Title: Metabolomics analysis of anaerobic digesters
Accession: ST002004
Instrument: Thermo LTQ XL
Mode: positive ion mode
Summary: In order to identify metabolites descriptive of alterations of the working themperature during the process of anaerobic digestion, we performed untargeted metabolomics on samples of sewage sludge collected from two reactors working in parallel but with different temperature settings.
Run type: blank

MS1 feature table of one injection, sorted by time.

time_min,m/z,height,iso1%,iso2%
5.35,89.034,6.1e3,-,-
5.35,364.342,5.6e3,-,-
5.36,111.066,5.7e4,-,-
5.36,389.062,5.7e3,-,-
5.38,60.044,3.2e5,2,-
5.38,286.106,1.9e4,-,-
5.38,81.044,1.2e4,-,-
5.38,286.092,5.8e3,-,-
5.39,95.024,5.2e3,-,-
5.41,79.029,5.0e3,-,-
5.41,136.061,4.9e3,-,-
5.42,81.520,9.6e3,-,-
5.42,164.107,9.5e3,-,-
5.42,275.277,7.7e3,-,-
5.42,112.050,7.4e3,-,-
5.42,82.052,6.1e3,-,-
5.42,614.484,6.0e3,-,-
5.42,279.160,6.0e3,-,-
5.42,173.078,5.4e3,-,-
5.44,325.073,2.1e4,-,-
5.44,286.099,7.9e3,-,-
5.44,286.129,7.3e3,-,-
5.47,105.042,1.9e4,-,-
5.47,199.039,6.9e3,-,-
5.47,269.102,5.4e3,-,-
5.49,88.075,2.6e5,3,-
5.49,274.274,4.4e4,-,-
5.49,571.220,1.2e4,-,-
5.50,287.117,1.6e5,-,-
5.50,288.110,8.4e4,-,-
5.50,83.060,3.4e4,-,-
5.50,326.065,1.9e4,-,-
5.50,239.106,6.2e3,-,-
5.52,152.959,2.2e4,-,-
5.52,98.919,9.2e3,-,-
5.52,309.098,6.3e3,-,-
5.53,112.050,5.8e3,-,-
5.55,120.966,1.3e4,-,-
5.55,124.087,9.4e3,-,-
5.55,471.934,6.3e3,-,-
5.56,414.321,3.0e4,-,-
5.56,268.103,1.9e4,-,-
5.56,165.109,1.6e4,-,-
5.56,210.079,9.3e3,-,-
5.56,591.430,6.5e3,-,-
5.56,56.049,6.2e3,-,-
5.56,217.104,5.6e3,-,-
5.58,60.044,3.4e5,-,-
5.58,101.071,1.8e5,-,-
5.58,288.117,1.6e4,-,-
5.59,325.073,2.7e4,-,-
5.59,146.980,1.7e4,-,-
5.61,60.044,3.5e5,-,-
5.61,286.121,2.1e4,-,-
5.61,634.452,6.3e3,-,-
5.62,105.042,1.8e4,-,-
5.62,384.025,7.4e3,-,-
5.62,397.294,6.5e3,-,-
5.64,326.067,2.0e4,-,-
5.64,268.097,1.6e4,-,-
5.64,268.103,1.5e4,-,-
5.64,114.091,1.0e4,-,-
5.64,80.948,7.7e3,-,-
5.64,512.415,7.0e3,-,-
5.64,95.060,5.8e3,-,-
5.65,289.113,8.4e3,-,-
5.65,164.106,6.3e3,-,-
5.67,60.044,3.1e5,-,-
5.67,325.073,3.9e4,-,-
5.67,350.326,6.4e3,-,-
5.67,100.112,5.6e3,-,-
5.69,194.854,6.5e3,-,-
5.70,267.172,7.0e3,-,-
5.70,286.098,6.2e3,-,-
5.70,309.098,5.7e3,-,-
5.72,553.208,1.1e4,-,-
5.72,64.017,6.2e3,-,-
5.73,286.106,1.9e4,-,-
5.73,200.023,1.4e4,-,-
5.73,567.329,7.3e3,-,-
5.73,225.135,5.7e3,-,-
5.75,60.044,3.2e5,-,-
5.75,140.001,3.2e4,-,-
5.75,364.091,8.6e3,-,-
5.75,198.922,8.2e3,-,-
5.75,457.958,4.9e3,-,-
5.76,101.071,2.3e5,-,-
5.76,398.002,3.3e4,-,-
5.78,399.999,1.9e4,-,-
5.78,98.919,9.7e3,-,-
5.78,288.117,9.6e3,-,-
5.78,80.948,7.2e3,-,-
5.79,326.067,2.2e4,-,-
5.79,609.176,1.6e4,-,-
5.79,286.121,1.3e4,-,-
5.81,308.095,6.4e4,-,-
5.81,459.350,1.0e4,-,-
5.81,164.106,9.5e3,-,-
5.81,199.039,5.9e3,-,-
5.82,186.828,8.0e3,-,-
5.84,112.895,1.2e5,-,-
5.84,165.109,2.7e4,-,-
5.84,123.940,9.2e3,-,-
5.84,81.044,9.2e3,-,-
5.84,260.222,5.4e3,-,-
5.85,118.086,4.4e4,-,-
5.85,166.097,7.3e3,-,-
5.87,286.124,9.2e3,-,-
5.87,344.167,8.4e3,-,-
5.87,309.098,5.0e3,-,-
5.89,287.116,7.0e4,-,-
5.89,96.921,4.4e4,-,-
5.89,120.966,3.8e4,-,-
5.89,114.892,3.0e4,-,-
5.89,139.914,2.1e4,-,-
5.89,114.091,1.6e4,-,-
5.89,98.919,1.3e4,-,-
5.89,82.052,9.1e3,-,-
5.89,198.922,6.5e3,-,-
5.90,60.044,2.8e5,-,-
5.90,471.934,7.9e3,-,-
5.92,326.068,1.5e4,-,-
5.92,455.960,5.8e3,-,-
5.93,104.992,8.6e4,-,-
5.93,152.959,2.1e4,-,-
5.93,382.028,1.8e4,-,-
5.93,186.995,1.0e4,-,-
5.95,326.378,1.5e4,-,-
5.95,225.134,5.7e3,-,-
5.99,325.072,1.8e4,-,-
5.99,114.894,1.2e4,-,-
5.99,288.253,8.4e3,-,-
5.99,473.932,7.4e3,-,-
6.02,101.071,3.5e5,-,-
6.02,309.098,7.6e3,-,-
6.04,124.086,2.1e4,-,-
6.04,61.047,6.4e3,-,-
6.07,287.116,5.0e4,-,-
6.07,512.415,9.0e3,-,-
6.07,192.141,7.4e3,-,-
6.08,165.109,3.7e4,-,-
6.08,570.456,5.6e3,-,-
6.08,364.091,5.5e3,-,-
6.13,60.044,3.1e5,-,-
6.13,503.376,1.1e4,-,-
6.13,286.106,7.9e3,-,-
6.13,114.894,6.8e3,-,-
6.13,95.060,5.6e3,-,-
6.15,118.086,7.3e4,-,-
6.15,67.029,6.3e3,-,-
6.15,408.368,5.2e3,-,-
6.16,79.989,3.1e5,2,-
6.16,114.091,1.4e4,-,-
6.18,165.109,3.5e4,-,-
6.18,170.854,5.7e3,-,-
6.18,357.355,5.5e3,-,-
6.18,350.326,5.5e3,-,-
6.19,60.044,3.1e5,-,-
6.19,123.091,1.5e5,-,-
6.19,325.073,1.4e4,-,-
6.19,69.044,5.9e3,-,-
6.22,124.087,1.5e4,-,-
6.22,164.106,1.4e4,-,-
6.22,83.060,7.9e3,-,-
6.24,406.202,8.8e4,-,-
6.24,546.399,2.4e4,-,-
6.24,166.097,6.3e3,-,-
6.24,288.118,5.8e3,-,-
6.25,325.072,9.3e3,-,-
6.25,217.104,8.1e3,-,-
6.25,146.094,6.9e3,-,-
6.25,225.134,6.7e3,-,-
6.27,165.109,3.2e4,-,-
6.28,407.205,2.3e4,-,-
6.28,81.988,1.6e4,-,-
6.28,239.149,5.0e3,-,-
6.30,286.120,6.9e3,-,-
6.32,79.029,6.5e3,-,-
6.32,199.188,6.2e3,-,-
6.32,212.118,6.0e3,-,-
6.33,114.893,7.2e3,-,-
6.33,164.115,6.8e3,-,-
6.35,164.103,5.9e3,-,-
6.35,268.132,5.2e3,-,-
6.36,286.107,6.5e3,-,-
6.36,230.247,5.9e3,-,-
6.36,60.057,5.8e3,-,-
6.36,60.043,5.5e3,-,-
6.36,178.125,5.2e3,-,-
6.38,567.328,9.2e3,-,-
6.38,432.280,6.1e3,-,-
6.38,60.045,5.1e3,-,-
6.42,123.091,1.5e5,-,-
6.42,118.086,7.8e4,-,-
6.42,287.116,4.6e4,-,-
6.44,61.047,6.9e3,-,-
6.45,274.274,1.9e5,11,-
6.45,284.222,7.1e3,-,-
6.47,358.368,3.4e4,-,-
6.47,328.321,3.3e4,-,-
